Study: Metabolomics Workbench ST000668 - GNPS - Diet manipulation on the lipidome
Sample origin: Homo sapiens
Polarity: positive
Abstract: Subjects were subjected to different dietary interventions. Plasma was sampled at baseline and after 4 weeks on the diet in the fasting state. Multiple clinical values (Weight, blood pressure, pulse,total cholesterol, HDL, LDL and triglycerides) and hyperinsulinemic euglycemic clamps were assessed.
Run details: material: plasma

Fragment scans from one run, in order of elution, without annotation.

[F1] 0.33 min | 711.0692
658.0251 <3.0>
499.0264 <8.4>
497.0293 <8.5>
446.0260 <15.2>
444.0296 <21.4>
442.0322 <5.3>
393.0264 <4.3>
391.0297 <8.2>
389.0317 <2.9>
340.0267 <35.8>
338.0301 <100.0>
336.0331 <51.3>
287.0261 <3.3>
285.0292 <13.5>
283.0321 <9.6>
179.0291 <9.2>
177.0321 <14.4>

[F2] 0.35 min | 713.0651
713.0645 <17.3>
660.0609 <4.2>
553.0581 <4.6>
552.0591 <4.9>
501.0523 <10.8>
499.0557 <18.3>
497.0577 <7.0>
448.0494 <14.5>
446.0527 <35.8>
444.0556 <20.6>
395.0460 <3.2>
393.0493 <12.0>
391.0522 <10.2>
342.0436 <14.7>
340.0471 <81.4>
338.0500 <100.0>
336.0526 <27.4>
287.0430 <8.6>
285.0463 <15.4>
283.0488 <6.1>
179.0398 <11.4>
177.0427 <10.3>

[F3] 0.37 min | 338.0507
203.0503 <38.6>
203.0102 <3.5>
202.9685 <38.3>
198.0865 <4.6>
162.1115 <100.0>
138.9045 <2.9>
114.8928 <9.6>

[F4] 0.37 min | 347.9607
254.8601 <5.9>
203.0726 <3.9>
203.0512 <19.1>
202.9683 <52.1>
184.0916 <3.7>
162.1119 <100.0>

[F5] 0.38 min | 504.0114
473.1633 <38.9>
473.0200 <25.1>
472.8559 <30.0>
446.0808 <5.6>
391.0083 <15.4>
316.9146 <9.9>
309.0110 <80.3>
308.8525 <9.9>
308.0122 <12.1>
307.0122 <9.4>
294.8860 <4.1>
292.8744 <100.0>
291.0321 <4.4>
276.9011 <5.1>
275.0641 <7.9>
254.8465 <4.9>
234.9160 <5.5>
218.9428 <7.3>
203.0520 <10.7>
202.9699 <10.0>
162.1110 <17.9>
136.9390 <15.7>

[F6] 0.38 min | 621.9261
473.1580 <48.4>
473.0148 <32.2>
472.8517 <34.0>
391.0057 <10.2>
374.8732 <8.7>
316.9225 <16.1>
309.0100 <83.6>
308.8495 <12.8>
308.0133 <26.4>
307.0118 <19.8>
293.0341 <16.4>
292.8738 <100.0>
291.0392 <9.4>
276.9012 <16.7>
269.8758 <7.0>
218.9433 <13.8>
203.0528 <8.6>
202.9673 <14.2>
184.0900 <9.0>
162.1105 <16.6>
136.9376 <12.7>
112.8935 <7.7>

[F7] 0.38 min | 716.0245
716.0248 <12.8>
621.8920 <29.1>
618.0461 <11.4>
596.8441 <9.3>
473.3115 <12.2>
473.1599 <37.2>
473.0204 <23.0>
472.8512 <20.5>
316.9189 <13.4>
309.0102 <68.3>
308.0138 <38.5>
307.0115 <43.5>
300.9441 <14.6>
294.8729 <15.9>
292.8752 <100.0>
284.9717 <9.4>
276.9015 <14.2>
234.9141 <11.8>
218.9395 <15.3>
202.9681 <10.5>
162.1114 <9.8>
136.9381 <10.5>

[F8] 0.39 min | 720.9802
716.0142 <24.2>
622.8815 <27.2>
618.0493 <21.9>
556.8578 <36.5>
540.8862 <46.2>
524.9058 <17.6>
473.1599 <30.5>
473.0184 <34.9>
472.8578 <19.7>
464.9489 <29.1>
458.8719 <40.7>
316.9172 <35.0>
309.0090 <94.8>
308.0163 <32.3>
307.0116 <74.9>
300.9445 <25.7>
294.8702 <66.5>
292.8740 <100.0>
278.8965 <25.8>
276.8982 <28.1>
218.9408 <20.0>
136.9391 <19.2>

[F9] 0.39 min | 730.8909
720.8600 <100.0>
633.0206 <40.7>
622.8749 <27.6>
556.8560 <53.0>
548.7792 <22.4>
540.8775 <48.5>
473.1582 <45.3>
472.8631 <33.7>
464.9434 <32.2>
458.8786 <37.5>
316.9193 <46.0>
309.0113 <64.5>
308.0176 <29.8>
307.0132 <97.8>
302.9450 <21.4>
300.9468 <45.8>
294.8723 <94.9>
292.8761 <86.4>
278.8977 <41.3>
234.9180 <28.4>
218.9424 <33.7>
136.9403 <32.3>

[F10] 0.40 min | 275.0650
275.0644 <100.0>
231.1169 <1.0>
231.1012 <7.7>
185.0945 <43.6>
170.0714 <15.7>
169.0625 <4.7>
160.0840 <1.1>
158.0723 <3.9>
155.0865 <3.2>
155.0489 <1.4>
154.0778 <5.5>
153.0680 <8.2>
152.0609 <5.8>
142.0759 <2.6>
141.0881 <2.2>
141.0694 <8.4>
136.9396 <1.0>
132.0888 <1.0>
128.0649 <3.5>
115.0535 <1.4>

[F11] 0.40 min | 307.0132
307.0128 <100.0>
291.0382 <34.9>
275.0641 <16.6>
231.0997 <0.9>
185.0945 <2.6>

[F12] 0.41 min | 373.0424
373.0398 <13.4>
307.0121 <100.0>
291.0384 <99.9>
275.0636 <14.4>

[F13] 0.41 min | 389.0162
389.0149 <11.8>
373.0406 <4.7>
307.0128 <100.0>
291.0385 <35.6>
275.0640 <3.6>

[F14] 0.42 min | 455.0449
455.0447 <7.8>
448.9775 <6.9>
405.2224 <5.3>
404.9878 <7.6>
389.0162 <7.9>
373.0391 <4.7>
307.0123 <100.0>
291.0378 <34.9>
284.9719 <18.2>
275.0681 <3.3>
268.9989 <2.6>
202.9684 <9.6>

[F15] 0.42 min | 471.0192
471.0176 <17.2>
455.1869 <9.8>
455.0441 <5.8>
448.9752 <3.6>
405.2235 <2.1>
404.9879 <3.3>
389.0144 <5.8>
373.0402 <4.7>
307.0126 <100.0>
291.0378 <26.3>
284.9702 <7.4>
275.0647 <2.2>
202.9673 <2.9>

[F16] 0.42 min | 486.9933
486.9886 <13.5>
471.1611 <51.3>
471.0179 <7.8>
455.1892 <3.8>
455.0440 <2.6>
404.9890 <3.2>
389.0153 <9.1>
307.0127 <100.0>
291.0378 <10.3>
284.9713 <2.4>

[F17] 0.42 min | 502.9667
502.9662 <5.4>
486.9910 <12.1>
471.1601 <29.8>
471.0161 <4.8>
455.1865 <2.0>
404.9899 <9.7>
389.0173 <7.1>
307.0117 <100.0>
291.0387 <5.1>

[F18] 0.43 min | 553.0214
553.0166 <6.1>
502.9635 <6.7>
486.9909 <13.5>
471.1607 <25.8>
471.0160 <10.4>
455.1873 <2.2>
455.0436 <6.5>
404.9885 <8.0>
389.0139 <8.6>
373.0457 <2.7>
307.0119 <100.0>
291.0375 <12.9>

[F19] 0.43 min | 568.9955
568.9954 <8.5>
553.0177 <5.5>
502.9646 <4.7>
486.9923 <12.9>
471.1606 <17.5>
471.0182 <20.6>
455.0432 <6.1>
404.9875 <8.5>
389.0138 <11.8>
373.0399 <3.0>
307.0114 <100.0>
291.0364 <10.8>

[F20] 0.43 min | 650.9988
650.9933 <13.0>
568.9925 <10.2>
553.0142 <7.2>
502.9637 <2.9>
486.9912 <15.2>
471.1593 <13.4>
471.0159 <23.4>
455.0419 <4.5>
404.9886 <4.9>
389.0148 <11.6>
373.0378 <2.4>
307.0120 <100.0>
291.0379 <10.0>

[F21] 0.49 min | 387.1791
387.1746 <76.0>
347.1972 <31.2>
347.1787 <27.1>
347.1428 <17.5>
347.0229 <37.5>
281.1346 <33.1>
281.0963 <11.2>
267.1206 <2.2>
166.9533 <3.5>
162.8997 <5.1>
136.9405 <4.7>
135.0798 <23.7>
129.0531 <7.6>
127.0328 <3.0>
121.0647 <23.0>
119.0502 <6.6>
105.0685 <100.0>
93.0663 <3.9>
79.0525 <4.8>
69.0326 <8.4>
55.0564 <4.0>
53.0456 <3.9>

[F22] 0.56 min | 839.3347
839.3392 <13.5>
558.4191 <2.2>
453.1663 <100.0>
425.1357 <25.4>

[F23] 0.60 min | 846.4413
846.4355 <42.3>
579.3461 <3.4>
432.2346 <59.8>
415.2081 <100.0>
413.8867 <2.3>
397.1984 <3.3>
295.1158 <3.3>
281.1369 <13.7>
135.0795 <5.0>
119.0849 <13.9>

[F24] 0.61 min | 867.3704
867.3636 <39.6>
455.0551 <10.6>
454.8787 <17.3>
454.7190 <21.5>
454.5532 <28.9>
454.4083 <11.0>
454.3766 <10.7>
454.2888 <2.2>
454.2431 <8.3>
454.0774 <6.8>
454.0566 <13.4>
453.1640 <100.0>
451.7215 <5.4>
415.2073 <2.7>

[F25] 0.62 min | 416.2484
136.0824 <3.8>
135.0796 <7.8>
133.0641 <2.0>
120.0885 <61.6>
119.0852 <100.0>
117.0692 <2.0>

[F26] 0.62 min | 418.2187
416.2123 <100.0>
414.8889 <2.8>
398.2042 <2.2>
282.1397 <2.3>
281.1334 <2.6>
136.0821 <3.4>
135.0788 <7.3>
133.0648 <2.5>
121.0918 <2.0>
120.0878 <22.8>
119.0846 <25.1>

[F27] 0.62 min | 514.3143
514.3108 <10.5>
473.3343 <2.8>
473.2602 <100.0>
418.2195 <3.8>
416.2106 <83.1>
398.1999 <2.4>
119.0837 <3.0>
100.1109 <2.7>

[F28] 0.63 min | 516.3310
516.3276 <30.7>
514.3114 <15.3>
514.1841 <3.9>
473.2614 <100.0>
416.2108 <81.9>
415.2185 <2.4>
398.2058 <2.1>
282.1386 <2.0>
119.0840 <2.0>
102.1277 <46.5>
101.1077 <2.6>

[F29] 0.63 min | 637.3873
637.3901 <100.0>
616.4563 <98.5>
599.4337 <28.5>
516.3297 <35.4>
514.3119 <14.1>
514.1832 <8.5>
473.2609 <74.5>
416.2124 <58.3>
415.2108 <3.1>
398.2010 <2.6>
349.2570 <4.9>
291.2122 <3.7>
233.1741 <5.4>
202.2091 <3.3>
175.1304 <8.6>

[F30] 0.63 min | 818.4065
818.4047 <15.4>
637.3891 <100.0>
637.2501 <2.4>
616.4579 <51.1>
599.4295 <13.2>
516.3286 <18.8>
514.3109 <6.7>
514.1792 <2.9>
473.2595 <38.5>
432.2356 <38.0>
416.2123 <23.8>
415.2068 <58.0>
404.2044 <6.7>
387.1787 <10.9>
291.2130 <2.5>
281.1366 <4.6>
175.1323 <2.8>
135.0791 <3.0>
119.0845 <14.1>

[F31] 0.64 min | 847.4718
433.2395 <43.5>
432.2349 <45.1>
416.2127 <91.6>
415.2081 <100.0>
282.1402 <3.3>
281.1371 <8.0>
135.0798 <3.6>
120.0884 <3.8>
119.0852 <12.2>

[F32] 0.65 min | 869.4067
851.3929 <3.4>
455.1653 <100.0>
454.1683 <79.2>
453.1647 <55.8>
437.1909 <9.8>

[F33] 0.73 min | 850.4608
850.4501 <48.7>
453.1653 <6.7>
438.1936 <13.5>
437.1896 <100.0>
436.2488 <16.6>
436.1706 <7.6>
435.2429 <31.1>
435.1644 <9.1>
434.2414 <44.2>
433.2383 <34.0>
432.2345 <14.1>
419.2201 <25.8>
418.2175 <60.4>
417.2150 <79.3>
416.2117 <61.1>
415.2094 <26.7>
410.3250 <26.0>
410.1751 <10.7>
375.2889 <8.4>
357.2764 <92.2>
120.0873 <8.5>
119.0845 <14.3>

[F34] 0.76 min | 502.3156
502.3127 <34.4>
437.1918 <100.0>
88.1127 <28.1>

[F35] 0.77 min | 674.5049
674.5010 <95.1>
657.4752 <16.8>
502.3139 <100.0>
437.1914 <92.8>
415.2122 <3.6>
291.2155 <2.5>
233.1730 <5.4>
175.1313 <8.2>
59.0502 <3.0>

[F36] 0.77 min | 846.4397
846.4404 <20.7>
674.5031 <3.6>
432.2366 <43.8>
415.2097 <100.0>
281.1376 <6.9>
135.0799 <2.4>
119.0854 <9.1>

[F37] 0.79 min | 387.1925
387.1891 <100.0>
370.1850 <47.9>
331.1288 <95.2>
314.1212 <38.0>
313.1164 <12.6>
275.0651 <9.0>
258.0567 <2.1>
257.0576 <3.4>
235.0715 <2.9>
231.0757 <5.1>
227.0443 <4.5>
175.0140 <45.7>
83.0489 <2.4>

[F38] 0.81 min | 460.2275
415.2107 <100.0>
281.1374 <12.3>
135.0800 <21.1>
133.0639 <2.1>
119.0855 <59.6>

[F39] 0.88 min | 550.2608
550.2639 <100.0>
533.3772 <5.7>
533.2349 <1.0>
533.1501 <1.0>
515.3707 <4.3>
512.1168 <1.0>
509.2051 <3.5>
505.2148 <2.1>
497.3709 <1.0>
494.2024 <24.0>
479.3470 <1.0>
449.1453 <24.7>
437.1896 <5.0>
416.0670 <1.1>
401.3460 <0.9>
393.0859 <10.4>
385.1670 <1.5>
337.0214 <3.7>
265.1031 <1.3>
260.9924 <1.8>
182.1640 <1.5>
119.0466 <1.3>

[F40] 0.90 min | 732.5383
732.5411 <100.0>
730.1997 <0.6>
715.5147 <12.3>
550.2657 <15.3>
533.3828 <0.7>
515.3677 <0.5>
494.2018 <3.0>
465.3376 <0.6>
453.1615 <0.6>
449.1446 <4.0>
438.1949 <1.2>
437.1898 <2.8>
415.2087 <2.0>
407.2963 <0.9>
393.0836 <1.6>
367.2657 <0.5>
349.2556 <1.4>
318.2348 <1.0>
291.2148 <2.0>
233.1728 <3.3>
175.1313 <4.5>
59.0508 <0.8>

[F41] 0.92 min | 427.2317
427.2274 <16.2>
410.3277 <6.8>
343.2480 <6.2>
343.2211 <7.8>
343.1296 <8.3>
287.0594 <5.7>
234.0591 <3.9>
163.0741 <100.0>
119.0852 <7.6>
59.0626 <76.2>

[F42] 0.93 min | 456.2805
442.2573 <100.0>
427.3425 <3.3>
427.2324 <6.7>
427.1375 <4.9>
421.3313 <2.6>
397.2000 <26.8>
263.1260 <10.8>
247.1327 <2.4>
207.1002 <2.2>
163.0743 <2.9>
156.1369 <3.5>
135.0793 <4.0>
119.0831 <3.6>
88.1119 <3.6>
59.0617 <6.9>

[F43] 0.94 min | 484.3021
484.3038 <65.5>
467.3727 <16.8>
456.3527 <2.8>
456.2780 <43.3>
456.1707 <31.9>
449.3630 <12.0>
442.2576 <100.0>
439.3432 <2.9>
431.3476 <16.1>
427.3392 <2.7>
427.2356 <5.5>
427.1564 <2.8>
427.1397 <4.7>
421.3329 <5.4>
413.3397 <10.5>
403.3545 <8.2>
397.1997 <25.2>
389.3370 <3.7>
385.3210 <2.7>
263.1272 <7.9>
156.1374 <3.8>
88.1124 <38.1>

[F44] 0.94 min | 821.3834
821.3828 <37.3>
484.3836 <11.7>
484.3026 <93.1>
484.1738 <5.2>
479.2434 <11.2>
467.3681 <21.0>
467.3091 <7.9>
456.2722 <34.2>
456.1701 <25.0>
453.1661 <19.9>
449.3592 <16.1>
442.2567 <59.2>
439.3452 <4.7>
437.1918 <100.0>
431.3506 <23.2>
423.1567 <9.1>
413.3381 <20.3>
407.1806 <90.9>
403.3536 <16.2>
397.2007 <16.3>
389.3401 <4.2>
263.1260 <4.6>

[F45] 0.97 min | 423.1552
423.1567 <100.0>
414.3248 <2.3>
414.2286 <41.9>
406.1621 <9.7>
397.2003 <84.9>
369.1799 <2.1>
350.0994 <8.2>
349.0916 <1.8>
346.0176 <1.9>
313.1174 <1.8>
263.1275 <40.8>
247.1318 <5.1>
217.1205 <3.4>
207.1013 <2.9>
199.1116 <3.2>
187.1116 <1.9>
159.1160 <2.1>
157.1007 <2.3>
135.0798 <5.8>
133.0643 <2.0>
119.0855 <2.8>

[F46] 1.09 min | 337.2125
337.2119 <18.4>
321.2378 <100.0>
230.2668 <8.2>
230.2464 <64.6>
212.2365 <5.2>
187.1090 <3.0>
159.1221 <2.2>
157.0988 <2.2>
133.0642 <17.6>
59.0621 <20.6>

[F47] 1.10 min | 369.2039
352.2425 <2.1>
337.2789 <3.5>
337.2133 <34.7>
337.1755 <3.0>
337.1030 <2.0>
321.2924 <2.5>
321.2384 <100.0>
321.1532 <4.3>
279.0852 <3.2>
278.0831 <3.7>
277.0880 <2.7>
252.9631 <2.3>
230.2676 <2.1>
230.2469 <53.5>
212.2397 <2.4>
187.1094 <3.4>
159.1153 <2.2>
133.0638 <4.8>
119.0873 <2.9>

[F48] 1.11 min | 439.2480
439.2473 <4.2>
422.3485 <3.6>
369.2612 <11.4>
369.2265 <4.4>
369.2048 <14.2>
337.2517 <14.3>
337.2281 <8.0>
337.2086 <17.0>
337.1775 <7.7>
321.2381 <100.0>
321.1887 <4.1>
313.1190 <11.3>
303.1332 <8.1>
278.0881 <7.2>
275.2159 <3.8>
261.1063 <4.7>
230.2466 <48.2>
201.1374 <4.1>
194.0630 <7.3>
173.0991 <9.5>
133.0633 <15.2>
119.0851 <42.4>

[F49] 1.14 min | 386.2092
386.2060 <7.4>
369.1920 <14.8>
313.1163 <17.5>
279.1619 <16.1>
279.0941 <13.3>
274.2716 <100.0>
272.2557 <24.7>
256.2574 <8.4>
219.1385 <22.1>
215.1410 <14.0>
209.0821 <5.2>
205.0841 <11.7>
201.1207 <12.5>
191.0703 <22.5>
187.0114 <6.0>
173.1317 <8.6>
167.0395 <7.1>
159.0786 <11.4>
149.0221 <96.1>
133.0667 <7.3>
119.0830 <8.3>
57.0725 <6.5>

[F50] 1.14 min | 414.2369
414.2374 <8.6>
397.1993 <100.0>
391.2933 <4.2>
391.1686 <7.0>
386.2065 <4.4>
369.1985 <5.0>
313.1194 <10.7>
279.1588 <7.7>
274.2740 <24.9>
272.2566 <4.7>
263.1269 <36.3>
215.1440 <4.8>
207.1002 <15.6>
201.1256 <4.1>
199.1089 <4.8>
191.0695 <5.0>
149.0952 <4.9>
149.0219 <20.4>
135.0797 <35.2>
133.0641 <22.3>
129.0534 <4.7>
119.0846 <31.9>

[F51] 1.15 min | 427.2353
427.2300 <5.4>
414.3499 <3.8>
414.2349 <7.7>
397.1997 <100.0>
391.2874 <4.7>
391.1683 <6.4>
386.2136 <4.4>
313.1340 <3.6>
274.2721 <15.2>
272.2563 <4.0>
263.1282 <43.1>
217.1202 <3.4>
215.1438 <5.0>
207.1008 <15.0>
199.1122 <9.1>
149.0949 <4.9>
149.0225 <5.9>
145.1004 <3.5>
135.0810 <14.3>
133.0639 <12.7>
119.0856 <4.3>
59.0635 <5.4>

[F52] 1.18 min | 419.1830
419.1790 <100.0>
399.3703 <5.6>
399.3275 <14.9>
399.2412 <51.1>
399.2045 <27.0>
399.1908 <5.6>
356.9838 <15.8>
301.1378 <81.9>
300.1769 <4.8>
299.1571 <11.2>
297.1853 <6.4>
284.2384 <4.7>
284.2249 <4.7>
241.0336 <10.8>
209.1073 <11.4>
209.0815 <6.7>
199.0734 <25.3>
191.0662 <6.4>
149.0222 <32.9>
147.1155 <4.5>
135.0798 <12.7>
133.0662 <15.4>

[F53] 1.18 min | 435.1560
435.1515 <97.2>
419.9605 <5.4>
419.3013 <9.5>
419.2084 <5.2>
419.1805 <100.0>
399.3290 <17.2>
399.2512 <38.1>
399.2036 <27.4>
356.9718 <3.7>
301.1408 <44.9>
299.1585 <27.3>
284.2199 <12.3>
242.1436 <4.1>
209.1017 <12.9>
209.0762 <13.1>
207.1005 <2.9>
199.0722 <5.1>
198.9863 <5.1>
191.0711 <2.7>
149.0215 <12.7>
135.0770 <8.5>
119.0816 <6.1>

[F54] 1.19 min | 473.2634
473.2621 <57.9>
468.3090 <64.9>
450.3017 <3.6>
440.3582 <28.8>
435.3102 <3.6>
435.1553 <82.3>
427.1290 <4.7>
423.3271 <26.1>
419.2132 <3.5>
419.1819 <59.5>
399.3244 <6.9>
399.2511 <21.4>
399.2015 <12.0>
301.1614 <8.0>
301.1405 <21.2>
299.1608 <12.7>
283.1984 <3.9>
283.1753 <4.8>
265.1365 <3.7>
184.0727 <32.4>
149.0215 <3.4>
59.0617 <100.0>

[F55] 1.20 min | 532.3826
532.3860 <11.0>
520.3369 <100.0>
515.3590 <2.3>
503.2245 <2.1>
502.3325 <4.6>
473.2626 <6.9>
468.3080 <5.2>
440.3487 <2.3>
435.1520 <7.9>
419.1825 <7.5>
184.0720 <89.7>

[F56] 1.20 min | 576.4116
532.3876 <16.5>
532.2847 <4.8>
520.3370 <100.0>
515.3519 <2.9>
515.3351 <2.0>
502.3332 <3.6>
473.2616 <7.4>
468.3007 <4.4>
435.1544 <8.5>
423.3235 <2.9>
419.1818 <4.5>
399.2495 <2.2>
184.0718 <52.6>

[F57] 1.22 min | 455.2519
455.2567 <14.1>
398.3265 <17.4>
398.2018 <46.3>
397.1993 <100.0>
381.2302 <2.8>
316.2872 <3.0>
299.2595 <2.8>
264.1316 <8.1>
263.1270 <24.8>
217.1201 <2.9>
208.1058 <6.4>
207.1007 <30.9>
199.1120 <6.5>
171.1159 <4.7>
157.0998 <5.0>
145.1027 <2.9>
136.0843 <4.2>
135.0802 <9.6>
134.0671 <2.7>
133.0652 <6.1>
119.0857 <3.5>
59.0624 <49.7>

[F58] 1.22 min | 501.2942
501.2956 <53.3>
455.2900 <2.6>
455.2526 <28.1>
455.2185 <4.4>
455.1657 <16.3>
419.2010 <4.2>
419.1867 <3.2>
398.3232 <27.1>
398.2031 <48.1>
397.1989 <100.0>
395.9359 <3.1>
395.9227 <2.5>
264.1301 <4.8>
263.1384 <3.3>
263.1239 <15.5>
208.1032 <2.4>
207.1006 <9.3>
133.0623 <2.5>
119.0827 <3.1>
59.0626 <86.4>

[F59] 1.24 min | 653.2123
653.2191 <3.0>
568.3377 <100.0>
550.3284 <7.8>
544.3383 <16.8>
184.0722 <22.3>

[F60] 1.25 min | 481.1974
481.2003 <68.6>
465.2234 <100.0>
405.1654 <53.9>
233.1142 <4.9>
133.0655 <9.1>
119.0837 <3.5>

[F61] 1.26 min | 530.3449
530.3442 <26.4>
526.3481 <2.2>
526.2917 <100.0>
513.4072 <2.0>
508.2791 <10.7>
481.1960 <65.9>
467.2723 <3.1>
465.2236 <66.0>
405.1709 <30.8>
385.2723 <39.2>
354.2770 <2.7>
317.2731 <3.2>
311.2419 <2.2>
299.2569 <6.0>
293.2270 <2.4>
281.2453 <6.0>
263.2396 <2.4>
133.0733 <2.9>
131.0856 <2.4>
119.0821 <3.0>
88.1135 <16.0>
88.0741 <2.6>

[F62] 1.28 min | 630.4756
630.4753 <35.7>
613.4522 <2.7>
590.4389 <3.6>
590.4192 <7.4>
590.3181 <65.2>
573.4024 <2.4>
542.4220 <11.7>
542.3188 <100.0>
531.2454 <32.8>
530.3463 <4.7>
526.3485 <2.2>
526.2883 <6.2>
525.1778 <2.9>
483.2462 <34.7>
481.1918 <4.7>
465.2203 <7.6>
459.2778 <3.9>
385.2741 <3.9>
371.2286 <3.1>
337.2748 <4.6>
177.1117 <2.5>
133.0842 <4.5>

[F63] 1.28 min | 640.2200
640.2122 <8.5>
630.4777 <84.4>
630.2991 <3.1>
613.4462 <6.0>
590.4173 <10.3>
590.3190 <67.3>
573.4050 <4.1>
542.4244 <10.5>
542.3864 <6.0>
542.3195 <100.0>
531.2449 <34.2>
530.3395 <3.2>
526.2878 <11.0>
525.1842 <3.8>
483.2447 <37.6>
481.1926 <2.9>
465.2289 <4.7>
459.2788 <17.4>
385.2740 <4.2>
337.2754 <7.6>
177.1128 <4.0>
133.0862 <3.9>
